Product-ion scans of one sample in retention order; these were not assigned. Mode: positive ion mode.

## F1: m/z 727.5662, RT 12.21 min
685.4339;100.00 686.4361;69.58 687.4376;20.36 226.9512;5.84 703.4393;4.80 592.8188;4.63

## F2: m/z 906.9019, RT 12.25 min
226.9499;100.00 770.8498;52.64 362.9252;39.21 566.8788;37.89 838.4717;35.79 837.4789;34.20 430.9119;32.64 498.9026;27.91 634.8818;22.90 702.8627;22.90

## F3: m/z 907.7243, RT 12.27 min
226.9509;100.00 430.9142;23.07 837.4750;22.55 294.9381;21.10 158.9626;19.66 362.9273;17.44 905.4669;15.73 498.9081;14.15 634.8776;13.11 838.4728;11.14

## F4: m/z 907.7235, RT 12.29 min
226.9515;100.00 837.4749;52.62 566.8879;43.01 905.4744;31.47 634.8754;30.03 498.8998;29.81 702.8613;25.00 430.9120;24.28 840.4882;17.30 242.9259;16.09

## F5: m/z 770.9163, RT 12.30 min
226.9523;100.00 498.9024;47.34 566.8851;40.67 362.9290;31.37 158.9641;29.08 430.9153;26.25 634.8790;23.19 294.9447;13.50 431.9189;13.12 568.8864;10.64

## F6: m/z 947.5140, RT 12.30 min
811.4653;100.00 812.4602;50.10 226.9525;29.25 902.4354;24.05 879.4549;23.24 503.2432;21.64 466.5396;17.03 345.0200;15.03 881.4573;15.03 707.3041;12.83

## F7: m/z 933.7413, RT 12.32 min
226.9502;100.00 503.2468;42.09 310.2714;38.43 931.5682;36.84 931.6315;36.84 664.4501;36.31 634.8603;30.52 902.1084;29.99 158.9631;27.89 635.0812;27.89

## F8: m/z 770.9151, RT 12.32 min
226.9501;100.00 498.8994;49.29 362.9232;46.66 430.9071;34.11 566.8911;23.10 634.8716;22.63 158.9642;18.14 227.9544;15.50 228.9580;11.16 131.0907;9.61

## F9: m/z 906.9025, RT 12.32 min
226.9507;100.00 430.9119;58.54 838.4792;53.12 362.9261;48.75 770.8495;45.83 837.4732;31.25 838.8444;22.71 294.9338;22.50 634.8702;18.13 702.8586;17.92

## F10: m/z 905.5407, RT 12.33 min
226.9509;100.00 837.4761;47.22 362.9240;34.59 838.4776;32.42 294.9404;23.43 566.8830;22.17 158.9635;21.98 498.9001;21.98 634.8804;21.62 770.8494;20.18

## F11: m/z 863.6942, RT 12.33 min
861.6016;100.00 498.8922;92.22 388.8534;75.55 860.6705;73.36 206.1034;68.89 566.8807;67.77 226.9499;65.58 155.1189;59.99 277.2202;57.81 757.5923;57.81

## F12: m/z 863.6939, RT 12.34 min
226.9494;100.00 158.9590;67.56 320.8564;56.14 404.9276;50.89 840.4588;45.61 373.3585;42.97 388.8444;42.11 216.9221;41.22 224.1290;41.22 498.9033;41.22

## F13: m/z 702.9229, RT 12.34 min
226.9500;100.00 430.9112;98.58 362.9218;64.89 498.8940;38.11 566.8885;22.52 294.9378;21.09 701.3928;19.32 158.9649;18.97 699.5056;11.70 243.9886;11.52

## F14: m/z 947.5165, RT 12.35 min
811.4578;100.00 226.9502;33.98 812.4637;14.97 362.9204;14.59 466.5313;14.59 583.2489;14.39 503.2394;12.48 880.4289;12.48 430.9188;11.90 505.2525;11.90

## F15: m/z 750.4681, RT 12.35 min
709.3779;100.00 711.3754;56.30 710.3782;53.52 226.9522;30.49 712.3760;23.43 430.9075;14.39 747.8498;14.00 362.9242;10.47 685.4322;10.21 710.6512;9.16

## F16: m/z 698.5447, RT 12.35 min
226.9488;100.00 430.9137;56.98 498.8936;32.45 362.9282;28.30 566.8806;26.22 158.9624;19.62 696.6435;12.83 311.2907;12.07 634.8768;11.51 239.1947;9.63

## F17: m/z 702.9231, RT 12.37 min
226.9499;100.00 430.9135;92.24 362.9266;35.03 498.9014;29.59 566.8862;23.22 158.9628;18.35 701.3990;14.29 466.5336;13.81 699.4860;10.83 431.9165;8.18

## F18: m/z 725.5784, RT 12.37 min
685.4325;100.00 686.4365;51.66 687.4365;14.00 469.2766;12.29 226.9495;9.57 497.3013;7.29 470.2784;5.13

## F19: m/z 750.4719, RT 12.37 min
709.3787;100.00 711.3746;66.99 710.3809;38.18 712.3766;27.86 226.9457;19.41 713.3849;15.03 685.4512;12.05 685.4189;10.49 498.9227;9.70 430.9132;9.08

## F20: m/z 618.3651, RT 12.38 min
333.0672;100.00 521.2219;63.62 577.2834;59.08 315.0580;50.98 579.2819;43.09 523.2188;39.33 335.0640;35.77 317.0550;29.64 580.2800;27.27 334.0699;26.88

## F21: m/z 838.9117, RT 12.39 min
226.9506;100.00 566.8905;20.54 581.2294;17.62 430.9093;16.39 294.9360;12.57 634.8737;12.12 702.8611;11.34 158.9643;10.77 362.9276;10.55 227.9503;9.77

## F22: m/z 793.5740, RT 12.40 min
725.5139;100.00 726.5151;33.08 469.2765;15.75 727.5175;15.54 226.9557;9.52 756.5269;8.35 497.3062;8.25 158.9632;7.71 756.5797;6.45 790.5125;6.02

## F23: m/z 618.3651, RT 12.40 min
577.2871;100.00 333.0688;89.55 315.0571;61.72 521.2196;50.88 523.2177;47.34 579.2895;34.91 578.2902;30.57 522.2296;27.42 317.0542;24.26 335.0660;23.86

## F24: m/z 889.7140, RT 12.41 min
226.9505;100.00 430.9193;61.80 886.7025;39.39 310.2784;31.67 751.5358;26.64 887.5883;26.26 362.9218;24.72 309.2745;24.34 566.8855;23.17 887.4866;23.17

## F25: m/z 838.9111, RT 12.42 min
226.9511;100.00 362.9252;34.10 583.2517;30.41 702.8686;25.14 581.2348;19.89 430.9145;19.46 566.8909;17.90 634.8821;16.47 582.2365;12.79 158.9652;12.36

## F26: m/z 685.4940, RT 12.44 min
683.4360;100.00 362.9262;51.68 228.9492;32.87 200.9597;32.21 498.9085;31.53 297.2840;30.87 361.8504;30.87 294.9404;30.19 683.6144;30.19 226.9606;29.53

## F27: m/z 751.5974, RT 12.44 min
709.3806;100.00 711.3867;93.90 710.3848;55.13 495.2912;27.46 713.3793;25.99 469.2801;22.63 693.3578;20.54 497.3039;18.86 494.5559;14.68 158.9629;14.05

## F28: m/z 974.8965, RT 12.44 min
226.9521;100.00 362.9286;35.47 430.9133;25.15 837.4791;22.03 466.5306;19.69 566.8889;16.56 770.8513;13.60 702.8615;12.96 838.8455;12.19 838.4786;12.03

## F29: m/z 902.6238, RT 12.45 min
226.9503;100.00 837.4768;45.41 430.9153;40.41 362.9259;38.23 770.8533;31.59 838.4879;23.52 498.9059;20.47 839.4950;20.29 634.8830;19.93 702.8626;16.52

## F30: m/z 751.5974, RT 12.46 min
709.3805;100.00 711.3817;70.44 710.3817;55.38 712.3844;24.21 226.9530;20.99 497.3065;20.99 495.2930;20.68 469.2734;11.68 311.2582;10.07 498.3062;9.64

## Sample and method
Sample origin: Cyanobacteria
MS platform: maXis
Study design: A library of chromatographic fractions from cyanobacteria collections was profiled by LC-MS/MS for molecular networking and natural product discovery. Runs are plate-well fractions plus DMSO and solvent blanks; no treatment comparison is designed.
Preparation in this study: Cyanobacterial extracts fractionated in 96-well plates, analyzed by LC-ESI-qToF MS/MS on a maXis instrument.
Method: LC-ESI-qToF MS/MS, maXis
Title: Cyanobacteria
